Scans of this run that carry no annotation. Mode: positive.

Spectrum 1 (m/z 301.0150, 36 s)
(107.061,15%)
(108.069,30%)
(158.073,5%)
(159.080,5%)
(169.062,6%)
(185.081,44%)
(186.090,100%)
(187.093,8%)
(204.033,18%)
(206.031,4%)
(219.044,7%)
(221.059,59%)
(222.058,5%)
(223.055,21%)

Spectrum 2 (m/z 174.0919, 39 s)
(72.962,9%)
(93.065,8%)
(94.057,8%)
(105.059,9%)
(107.076,8%)
(108.075,8%)
(113.070,8%)
(128.951,8%)
(129.046,9%)
(130.066,12%)
(131.071,10%)
(132.080,8%)
(134.065,9%)
(144.081,29%)
(145.079,8%)
(146.096,16%)
(148.040,10%)
(153.980,9%)
(157.078,8%)
(159.068,11%)
(162.061,8%)
(174.090,100%)

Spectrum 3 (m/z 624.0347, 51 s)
(455.985,4%)
(540.008,16%)
(558.014,6%)
(622.030,100%)

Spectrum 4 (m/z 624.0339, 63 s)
(475.993,6%)
(477.987,7%)
(540.007,18%)
(622.030,100%)

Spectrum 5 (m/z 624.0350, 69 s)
(393.972,5%)
(477.987,6%)
(540.005,15%)
(558.015,7%)
(622.029,100%)

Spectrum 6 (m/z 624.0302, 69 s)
(393.970,5%)
(455.985,5%)
(477.988,7%)
(540.006,16%)
(558.012,5%)
(622.030,100%)

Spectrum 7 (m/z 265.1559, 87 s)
(93.083,14%)
(98.074,9%)
(103.055,28%)
(104.061,10%)
(109.104,10%)
(119.839,11%)
(120.081,100%)
(122.073,14%)
(123.067,11%)
(124.071,9%)
(131.964,11%)
(139.098,10%)
(152.077,11%)
(153.069,10%)
(157.995,12%)
(166.084,10%)
(189.093,10%)
(192.029,11%)
(198.918,11%)
(198.968,16%)
(218.976,11%)
(253.169,13%)

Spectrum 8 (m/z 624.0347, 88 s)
(477.988,7%)
(540.006,12%)
(558.013,7%)
(622.029,100%)

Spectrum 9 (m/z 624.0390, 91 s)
(477.987,9%)
(540.007,12%)
(558.017,5%)
(622.029,100%)

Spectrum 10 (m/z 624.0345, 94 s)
(475.995,5%)
(477.988,6%)
(540.005,15%)
(558.017,5%)
(622.029,100%)
(624.040,6%)

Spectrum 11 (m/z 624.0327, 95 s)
(475.996,5%)
(477.989,7%)
(540.004,15%)
(558.016,7%)
(622.029,100%)

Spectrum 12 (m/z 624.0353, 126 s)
(393.970,6%)
(455.988,6%)
(477.991,6%)
(540.007,15%)
(558.015,6%)
(622.029,100%)

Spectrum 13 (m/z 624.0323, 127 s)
(413.973,4%)
(477.989,7%)
(540.006,12%)
(558.016,5%)
(622.029,100%)

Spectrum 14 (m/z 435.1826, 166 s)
(120.080,12%)
(136.079,13%)
(143.088,13%)
(147.123,15%)
(155.080,17%)
(159.109,15%)
(175.076,13%)
(178.923,14%)
(192.101,13%)
(194.004,14%)
(204.102,14%)
(213.109,15%)
(230.067,13%)
(236.106,20%)
(287.132,12%)
(292.926,13%)
(305.086,13%)
(305.148,12%)
(361.145,39%)
(362.158,15%)
(433.198,15%)
(435.182,100%)

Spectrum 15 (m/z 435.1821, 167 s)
(123.081,10%)
(136.077,17%)
(163.077,12%)
(173.124,10%)
(193.074,10%)
(197.061,11%)
(203.073,10%)
(204.107,10%)
(216.089,11%)
(219.146,10%)
(228.106,10%)
(253.163,11%)
(261.890,12%)
(325.051,10%)
(332.351,11%)
(355.252,11%)
(361.148,40%)
(362.150,16%)
(373.216,10%)
(416.201,11%)
(418.252,11%)
(435.183,100%)

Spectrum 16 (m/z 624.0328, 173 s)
(455.986,8%)
(475.995,4%)
(477.990,7%)
(540.005,15%)
(558.015,5%)
(622.028,100%)

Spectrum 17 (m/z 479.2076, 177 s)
(110.099,11%)
(129.054,13%)
(136.075,18%)
(143.031,11%)
(150.020,11%)
(152.071,12%)
(162.970,12%)
(167.071,18%)
(173.141,12%)
(199.170,12%)
(203.093,11%)
(215.141,15%)
(234.116,18%)
(257.096,12%)
(274.174,12%)
(307.047,14%)
(323.908,11%)
(351.190,13%)
(389.111,11%)
(405.169,21%)
(477.251,12%)
(479.207,100%)

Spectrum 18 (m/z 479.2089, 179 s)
(136.077,15%)
(159.110,11%)
(162.028,11%)
(201.132,16%)
(207.125,12%)
(215.140,14%)
(233.095,17%)
(245.044,11%)
(248.025,14%)
(253.119,13%)
(257.046,16%)
(258.102,12%)
(263.121,14%)
(265.107,12%)
(330.665,12%)
(336.131,11%)
(363.113,14%)
(368.992,11%)
(372.326,13%)
(386.860,12%)
(405.176,56%)
(479.204,100%)

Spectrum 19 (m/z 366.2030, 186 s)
(119.048,10%)
(119.900,8%)
(120.082,29%)
(126.993,8%)
(128.108,11%)
(129.101,11%)
(136.077,100%)
(137.076,10%)
(173.127,15%)
(176.069,8%)
(201.139,8%)
(206.120,12%)
(207.109,29%)
(237.103,12%)
(266.102,8%)
(272.124,12%)
(279.107,8%)
(283.127,10%)
(300.060,8%)
(304.139,8%)
(313.205,9%)
(359.652,8%)

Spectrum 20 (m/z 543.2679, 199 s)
(110.071,26%)
(182.080,14%)
(195.088,14%)
(215.137,8%)
(279.133,100%)
(280.135,20%)
(296.143,8%)
(302.096,9%)
(306.118,9%)
(324.128,13%)
(325.132,10%)
(336.200,17%)
(337.200,8%)
(363.123,8%)
(393.224,10%)
(421.147,9%)
(439.153,27%)
(482.206,8%)
(483.198,9%)
(510.190,11%)
(511.192,8%)
(522.268,9%)

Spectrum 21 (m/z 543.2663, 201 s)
(110.072,31%)
(136.076,8%)
(167.095,5%)
(182.079,8%)
(195.087,15%)
(220.109,5%)
(233.129,4%)
(237.135,11%)
(279.132,100%)
(280.137,19%)
(302.101,6%)
(318.190,11%)
(324.130,11%)
(336.200,16%)
(393.223,6%)
(439.155,24%)
(440.161,4%)
(476.210,5%)
(482.199,6%)
(510.191,14%)
(511.200,4%)
(522.266,4%)

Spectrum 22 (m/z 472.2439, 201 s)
(120.083,27%)
(136.077,17%)
(143.118,16%)
(157.132,22%)
(169.099,17%)
(173.125,15%)
(187.105,28%)
(197.128,22%)
(220.098,15%)
(220.187,16%)
(221.106,61%)
(222.106,26%)
(226.152,36%)
(229.152,19%)
(234.113,18%)
(236.129,16%)
(257.083,17%)
(350.206,16%)
(384.144,19%)
(398.158,23%)
(454.229,21%)
(472.243,100%)

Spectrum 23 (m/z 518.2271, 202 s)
(127.082,23%)
(136.074,18%)
(139.870,17%)
(175.053,20%)
(176.035,39%)
(178.046,26%)
(198.095,21%)
(208.094,19%)
(226.081,30%)
(229.153,100%)
(231.157,19%)
(254.119,21%)
(267.134,25%)
(272.067,22%)
(279.128,21%)
(291.073,22%)
(309.142,52%)
(310.144,30%)
(311.152,26%)
(326.160,21%)
(456.144,19%)
(501.196,20%)

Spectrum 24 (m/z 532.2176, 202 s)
(109.034,6%)
(120.082,8%)
(135.051,8%)
(187.147,12%)
(201.122,9%)
(231.062,10%)
(265.084,21%)
(275.053,7%)
(275.090,24%)
(276.098,7%)
(293.078,13%)
(297.110,7%)
(299.133,6%)
(312.350,6%)
(319.088,7%)
(325.107,11%)
(326.114,10%)
(342.106,12%)
(396.165,6%)
(473.144,100%)
(474.147,48%)
(532.213,19%)

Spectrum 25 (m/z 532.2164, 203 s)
(99.008,9%)
(129.101,12%)
(136.075,10%)
(143.036,10%)
(157.131,14%)
(219.078,12%)
(231.064,11%)
(253.084,11%)
(261.069,13%)
(265.084,18%)
(275.063,14%)
(275.089,9%)
(297.113,16%)
(298.140,12%)
(325.105,17%)
(336.160,14%)
(357.136,10%)
(414.986,12%)
(473.141,100%)
(474.147,46%)
(474.212,12%)
(475.240,9%)

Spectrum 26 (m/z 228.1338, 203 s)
(127.052,6%)
(153.054,5%)
(154.065,38%)
(155.066,8%)
(179.062,9%)
(180.066,5%)
(181.076,100%)
(182.078,16%)
(199.086,50%)
(200.088,6%)

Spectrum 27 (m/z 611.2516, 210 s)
(109.080,5%)
(120.083,8%)
(155.068,7%)
(197.074,7%)
(229.149,7%)
(259.156,5%)
(290.160,5%)
(297.081,5%)
(327.229,6%)
(344.100,5%)
(360.206,5%)
(379.113,5%)
(407.136,5%)
(417.175,14%)
(418.180,5%)
(425.036,5%)
(452.163,5%)
(457.695,5%)
(533.153,5%)
(593.232,6%)
(595.418,4%)
(611.252,100%)

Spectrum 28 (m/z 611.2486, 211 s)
(136.077,8%)
(138.101,9%)
(167.094,7%)
(185.088,8%)
(221.091,7%)
(226.123,8%)
(235.148,10%)
(295.083,9%)
(297.228,9%)
(315.091,8%)
(325.107,8%)
(384.474,8%)
(412.074,9%)
(417.172,23%)
(419.192,10%)
(444.259,8%)
(455.181,8%)
(519.933,8%)
(533.133,9%)
(557.266,8%)
(609.287,8%)
(611.250,100%)

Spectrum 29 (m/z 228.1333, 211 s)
(91.072,11%)
(109.071,11%)
(110.979,18%)
(113.054,11%)
(122.104,12%)
(130.074,12%)
(131.084,28%)
(133.104,14%)
(145.030,11%)
(149.097,11%)
(154.066,54%)
(154.956,13%)
(155.063,15%)
(163.940,12%)
(165.002,11%)
(176.916,11%)
(181.076,100%)
(182.079,20%)
(185.064,18%)
(199.086,36%)
(205.946,11%)
(222.073,11%)

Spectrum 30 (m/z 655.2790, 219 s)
(102.051,13%)
(136.073,22%)
(140.014,21%)
(156.013,20%)
(157.136,13%)
(198.005,13%)
(201.122,21%)
(285.076,14%)
(287.019,18%)
(292.134,13%)
(298.216,13%)
(300.195,14%)
(310.137,14%)
(353.227,14%)
(368.139,17%)
(374.145,16%)
(376.990,21%)
(487.276,15%)
(571.594,19%)
(616.437,13%)
(622.956,17%)
(655.282,100%)

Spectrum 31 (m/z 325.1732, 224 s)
(136.076,57%)
(137.082,7%)
(164.070,100%)
(165.072,10%)
(182.082,12%)

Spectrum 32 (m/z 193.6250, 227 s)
(89.038,8%)
(89.058,7%)
(92.060,8%)
(107.050,22%)
(107.932,8%)
(117.034,86%)
(118.037,8%)
(120.042,7%)
(133.028,21%)
(134.036,55%)
(135.045,14%)
(144.944,8%)
(145.029,100%)
(146.031,23%)
(149.060,51%)
(150.065,15%)
(162.031,9%)
(163.035,7%)
(167.068,7%)
(170.916,7%)
(177.053,37%)
(179.109,7%)

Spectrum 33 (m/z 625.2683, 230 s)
(155.067,6%)
(213.072,5%)
(285.946,5%)
(290.932,5%)
(291.938,7%)
(321.209,5%)
(351.956,6%)
(352.944,6%)
(393.969,10%)
(413.980,10%)
(417.176,7%)
(455.988,5%)
(457.984,6%)
(475.988,6%)
(477.987,10%)
(478.989,6%)
(540.002,25%)
(541.008,8%)
(558.012,8%)
(622.029,100%)
(623.031,40%)
(625.268,46%)

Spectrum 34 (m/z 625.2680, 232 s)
(120.081,4%)
(228.064,4%)
(229.158,4%)
(289.945,10%)
(292.926,5%)
(341.132,4%)
(351.966,5%)
(373.967,6%)
(413.971,4%)
(455.990,8%)
(475.989,8%)
(477.983,8%)
(479.012,4%)
(488.848,4%)
(540.006,16%)
(541.008,6%)
(558.023,5%)
(622.029,100%)
(623.033,43%)
(625.266,25%)

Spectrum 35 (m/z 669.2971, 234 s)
(91.920,14%)
(113.062,13%)
(135.079,13%)
(187.111,14%)
(188.039,14%)
(207.113,25%)
(217.113,14%)
(225.973,17%)
(243.134,24%)
(289.145,16%)
(339.159,19%)
(371.210,14%)
(376.997,13%)
(387.129,13%)
(423.497,15%)
(472.139,14%)
(495.038,14%)
(510.001,14%)
(515.713,14%)
(595.255,19%)
(622.025,25%)
(669.291,100%)

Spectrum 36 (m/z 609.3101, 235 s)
(120.085,3%)
(122.073,5%)
(131.084,3%)
(164.086,4%)
(184.077,3%)
(191.036,4%)
(195.075,3%)
(219.100,3%)
(248.103,4%)
(267.059,4%)
(279.141,5%)
(281.103,3%)
(288.142,4%)
(296.228,3%)
(328.248,3%)
(340.661,3%)
(350.118,3%)
(379.099,4%)
(421.217,4%)
(467.881,3%)
(591.259,3%)
(609.309,100%)

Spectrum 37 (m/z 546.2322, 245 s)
(103.040,14%)
(157.052,9%)
(200.176,8%)
(201.118,6%)
(229.160,8%)
(234.107,6%)
(247.137,7%)
(289.943,6%)
(296.100,9%)
(297.064,8%)
(323.104,8%)
(326.934,7%)
(332.129,8%)
(333.099,13%)
(368.081,8%)
(411.105,8%)
(427.141,16%)
(472.126,7%)
(487.158,100%)
(488.165,34%)
(489.165,11%)
(546.230,10%)

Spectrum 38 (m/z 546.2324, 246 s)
(103.040,16%)
(157.048,5%)
(199.181,5%)
(207.117,6%)
(225.078,9%)
(229.156,5%)
(279.074,6%)
(321.131,8%)
(333.091,15%)
(335.049,5%)
(351.083,7%)
(355.123,5%)
(383.111,15%)
(411.105,11%)
(413.113,5%)
(427.139,6%)
(455.136,11%)
(472.134,7%)
(487.158,100%)
(488.159,28%)
(489.160,7%)
(546.231,10%)

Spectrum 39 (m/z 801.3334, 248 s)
(73.955,8%)
(131.016,8%)
(155.072,8%)
(233.122,10%)
(292.096,7%)
(342.196,7%)
(359.195,7%)
(390.653,7%)
(403.202,8%)
(430.689,7%)
(446.188,7%)
(477.253,8%)
(505.226,7%)
(512.373,7%)
(556.984,7%)
(607.264,9%)
(636.095,8%)
(654.632,9%)
(669.287,10%)
(715.728,8%)
(741.316,8%)
(801.334,100%)

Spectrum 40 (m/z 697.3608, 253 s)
(147.077,9%)
(182.077,10%)
(183.148,12%)
(215.145,15%)
(230.080,10%)
(244.121,10%)
(273.172,9%)
(284.084,9%)
(290.133,15%)
(301.062,13%)
(331.163,13%)
(411.703,9%)
(457.255,12%)
(488.580,10%)
(491.070,9%)
(495.764,11%)
(505.254,9%)
(549.076,9%)
(550.698,9%)
(557.285,13%)
(627.000,10%)
(697.354,100%)

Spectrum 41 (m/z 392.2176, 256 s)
(108.080,26%)
(126.093,12%)
(132.083,16%)
(136.074,27%)
(150.089,20%)
(168.101,48%)
(180.101,29%)
(193.099,18%)
(194.106,80%)
(195.110,12%)
(208.122,14%)
(221.126,46%)
(222.132,12%)
(249.122,53%)
(250.130,14%)
(254.084,15%)
(266.124,14%)
(267.132,100%)
(303.169,13%)
(321.177,17%)
(329.175,17%)
(392.217,62%)

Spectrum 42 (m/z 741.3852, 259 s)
(155.067,10%)
(168.064,7%)
(227.176,7%)
(243.087,10%)
(300.999,7%)
(332.987,7%)
(334.158,9%)
(351.142,9%)
(357.679,8%)
(381.138,10%)
(392.229,8%)
(396.194,7%)
(417.671,8%)
(422.201,7%)
(461.151,7%)
(476.103,7%)
(494.118,8%)
(497.209,8%)
(512.261,7%)
(650.687,7%)
(706.659,7%)
(741.384,100%)

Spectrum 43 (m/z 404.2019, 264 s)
(150.089,27%)
(159.094,21%)
(201.122,21%)
(215.075,16%)
(234.073,24%)
(235.109,17%)
(236.079,16%)
(255.107,21%)
(257.102,20%)
(259.115,17%)
(261.036,17%)
(261.101,32%)
(261.155,19%)
(266.118,17%)
(280.120,20%)
(281.127,17%)
(281.155,23%)
(303.144,25%)
(332.175,17%)
(401.687,19%)
(402.190,19%)
(404.197,100%)

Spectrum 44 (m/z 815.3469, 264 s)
(120.092,11%)
(154.141,10%)
(184.113,11%)
(343.112,11%)
(346.171,10%)
(360.655,10%)
(425.187,11%)
(453.054,13%)
(463.856,10%)
(495.772,10%)
(512.773,11%)
(521.616,13%)
(546.182,10%)
(594.574,10%)
(607.266,12%)
(619.446,11%)
(620.634,10%)
(621.065,14%)
(621.273,12%)
(654.047,10%)
(683.332,13%)
(815.352,100%)

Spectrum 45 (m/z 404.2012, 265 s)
(129.106,33%)
(133.099,35%)
(183.081,33%)
(183.141,22%)
(187.146,33%)
(194.101,53%)
(195.106,22%)
(219.176,23%)
(221.129,34%)
(225.051,22%)
(229.883,22%)
(242.067,22%)
(243.108,35%)
(249.133,26%)
(258.050,22%)
(261.103,31%)
(262.103,23%)
(271.148,27%)
(281.150,100%)
(341.136,22%)
(402.193,23%)
(404.197,46%)

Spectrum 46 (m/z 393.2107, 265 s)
(110.074,13%)
(117.067,11%)
(118.067,18%)
(120.081,24%)
(121.079,20%)
(149.027,13%)
(164.073,33%)
(182.076,12%)
(190.086,100%)
(194.105,21%)
(221.128,11%)
(225.090,12%)
(233.159,11%)
(249.117,12%)
(259.112,13%)
(267.133,16%)
(305.158,14%)
(306.093,12%)
(330.180,15%)
(351.170,78%)
(391.229,11%)
(393.210,14%)

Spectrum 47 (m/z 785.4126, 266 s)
(164.063,12%)
(186.093,11%)
(228.136,14%)
(229.152,18%)
(247.117,13%)
(267.146,11%)
(269.080,11%)
(356.038,12%)
(403.188,11%)
(415.189,14%)
(446.256,11%)
(469.249,11%)
(508.515,12%)
(510.314,11%)
(577.334,11%)
(580.098,15%)
(617.266,11%)
(622.165,11%)
(678.200,12%)
(686.773,11%)
(783.321,18%)
(785.410,100%)

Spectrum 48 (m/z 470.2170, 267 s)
(152.045,4%)
(167.071,100%)
(168.075,20%)
(193.087,7%)
(209.081,39%)
(210.084,10%)
(262.143,8%)

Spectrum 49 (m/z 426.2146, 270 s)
(133.093,11%)
(151.042,11%)
(159.091,13%)
(165.022,11%)
(167.085,17%)
(180.100,28%)
(185.129,12%)
(193.061,12%)
(210.113,54%)
(218.036,11%)
(253.989,11%)
(277.989,11%)
(287.080,12%)
(291.170,11%)
(295.159,14%)
(315.093,16%)
(341.244,13%)
(347.167,16%)
(391.217,11%)
(407.143,18%)
(424.220,16%)
(426.213,100%)

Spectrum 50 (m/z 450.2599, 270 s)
(120.082,25%)
(123.077,18%)
(166.083,21%)
(168.103,17%)
(193.095,53%)
(194.116,18%)
(196.101,15%)
(206.103,16%)
(209.090,23%)
(210.102,19%)
(216.139,16%)
(224.114,25%)
(249.161,57%)
(293.149,44%)
(294.156,100%)
(295.156,28%)
(308.173,16%)
(319.166,31%)
(357.191,15%)
(418.230,52%)
(448.214,16%)
(450.256,29%)

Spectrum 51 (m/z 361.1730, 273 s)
(136.074,19%)
(144.084,14%)
(147.060,16%)
(150.089,18%)
(155.100,16%)
(165.054,14%)
(189.019,16%)
(192.073,14%)
(202.121,22%)
(204.061,66%)
(205.082,22%)
(212.100,15%)
(227.110,17%)
(256.059,14%)
(277.194,14%)
(280.081,14%)
(294.074,15%)
(313.941,14%)
(318.135,14%)
(337.112,14%)
(341.190,15%)
(361.171,100%)

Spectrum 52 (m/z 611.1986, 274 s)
(129.101,4%)
(130.054,5%)
(153.016,7%)
(177.055,7%)
(195.029,5%)
(281.066,6%)
(286.048,4%)
(301.006,4%)
(301.071,100%)
(302.074,27%)
(303.085,60%)
(304.089,22%)
(345.095,7%)
(463.123,12%)

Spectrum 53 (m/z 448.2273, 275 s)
(112.089,13%)
(129.072,13%)
(150.057,12%)
(166.088,14%)
(167.084,15%)
(180.101,31%)
(181.107,14%)
(194.084,13%)
(210.108,14%)
(238.094,12%)
(280.061,13%)
(293.086,17%)
(294.154,12%)
(295.163,14%)
(300.090,14%)
(340.078,15%)
(349.204,13%)
(385.061,13%)
(391.192,21%)
(413.207,13%)
(432.264,14%)
(448.225,100%)

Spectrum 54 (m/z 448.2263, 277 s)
(120.081,31%)
(126.093,24%)
(129.104,19%)
(158.082,20%)
(159.094,18%)
(164.070,22%)
(177.066,33%)
(194.121,16%)
(210.101,16%)
(216.100,23%)
(249.160,17%)
(293.149,21%)
(294.165,29%)
(301.676,16%)
(305.053,17%)
(308.181,23%)
(319.170,18%)
(323.168,17%)
(326.083,16%)
(331.232,23%)
(362.166,17%)
(448.225,100%)

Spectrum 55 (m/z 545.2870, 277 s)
(120.082,46%)
(136.073,17%)
(153.072,14%)
(166.081,16%)
(180.100,16%)
(185.098,18%)
(212.058,22%)
(217.100,16%)
(233.161,15%)
(261.131,17%)
(282.184,16%)
(288.102,16%)
(307.169,19%)
(355.153,16%)
(362.182,14%)
(417.237,19%)
(504.214,16%)
(542.270,27%)
(542.307,22%)
(542.772,38%)
(543.284,17%)
(545.287,100%)

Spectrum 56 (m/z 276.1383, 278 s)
(230.165,4%)
(232.112,100%)
(233.114,18%)
(276.138,58%)

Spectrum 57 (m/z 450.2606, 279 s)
(136.075,19%)
(166.086,38%)
(180.103,28%)
(193.097,53%)
(196.100,18%)
(204.110,19%)
(205.098,23%)
(208.102,22%)
(209.091,51%)
(224.116,56%)
(235.145,23%)
(247.140,25%)
(249.160,60%)
(275.137,20%)
(279.168,41%)
(293.147,45%)
(294.156,100%)
(295.163,32%)
(325.172,31%)
(418.232,30%)
(448.229,18%)
(450.258,49%)

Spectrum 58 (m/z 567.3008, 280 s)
(129.103,14%)
(133.086,14%)
(136.075,16%)
(166.054,15%)
(205.114,9%)
(213.119,9%)
(217.104,13%)
(228.133,11%)
(267.040,9%)
(305.151,16%)
(333.193,13%)
(345.145,9%)
(349.186,14%)
(370.066,9%)
(394.115,9%)
(395.140,9%)
(432.197,11%)
(564.289,14%)
(564.793,28%)
(565.286,24%)
(565.799,13%)
(567.303,100%)

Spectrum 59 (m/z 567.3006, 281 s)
(123.046,13%)
(133.088,18%)
(137.058,15%)
(147.108,14%)
(159.116,13%)
(161.065,15%)
(177.056,14%)
(181.097,14%)
(213.148,17%)
(220.118,15%)
(305.158,19%)
(336.124,15%)
(345.039,13%)
(411.125,20%)
(437.231,14%)
(529.162,16%)
(544.205,13%)
(545.588,14%)
(555.265,14%)
(564.295,22%)
(564.804,26%)
(567.298,100%)

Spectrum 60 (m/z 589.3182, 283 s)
(128.078,7%)
(129.101,10%)
(133.090,8%)
(144.076,6%)
(155.067,5%)
(217.111,7%)
(229.146,5%)
(243.118,5%)
(281.106,6%)
(305.155,7%)
(349.181,6%)
(361.210,6%)
(393.204,5%)
(481.261,5%)
(501.256,6%)
(504.168,5%)
(546.229,5%)
(586.308,18%)
(586.805,20%)
(587.301,16%)
(587.810,6%)
(589.312,100%)

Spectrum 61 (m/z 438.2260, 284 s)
(110.072,45%)
(122.073,30%)
(123.079,48%)
(124.087,43%)
(133.089,23%)
(136.076,36%)
(137.060,57%)
(144.051,25%)
(164.071,17%)
(167.070,64%)
(179.072,20%)
(209.082,20%)
(221.141,24%)
(253.108,16%)
(257.122,15%)
(301.161,15%)
(302.121,16%)
(343.164,37%)
(344.169,100%)
(345.175,25%)
(378.094,29%)
(383.197,54%)

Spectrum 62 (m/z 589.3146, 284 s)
(120.082,14%)
(177.052,9%)
(217.109,8%)
(229.156,8%)
(262.139,8%)
(272.177,9%)
(305.160,13%)
(349.183,10%)
(361.165,8%)
(391.176,9%)
(393.213,13%)
(394.217,10%)
(395.163,10%)
(435.214,8%)
(437.226,22%)
(446.176,8%)
(463.251,8%)
(491.188,8%)
(586.302,20%)
(586.805,31%)
(587.302,14%)
(589.312,100%)

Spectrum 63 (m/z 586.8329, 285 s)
(133.088,74%)
(134.094,58%)
(136.073,66%)
(155.070,91%)
(177.108,79%)
(185.164,77%)
(215.139,59%)
(229.159,57%)
(243.132,67%)
(261.133,64%)
(287.150,85%)
(305.150,100%)
(327.135,63%)
(345.129,60%)
(349.177,79%)
(371.174,59%)
(377.141,53%)
(393.211,60%)
(437.236,57%)
(438.234,60%)
(520.177,54%)
(565.288,76%)

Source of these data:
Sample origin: Homo sapiens
MS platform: maXis
Study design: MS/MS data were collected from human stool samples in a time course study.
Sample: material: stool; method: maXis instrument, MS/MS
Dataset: Human Stool Study from Human Stool
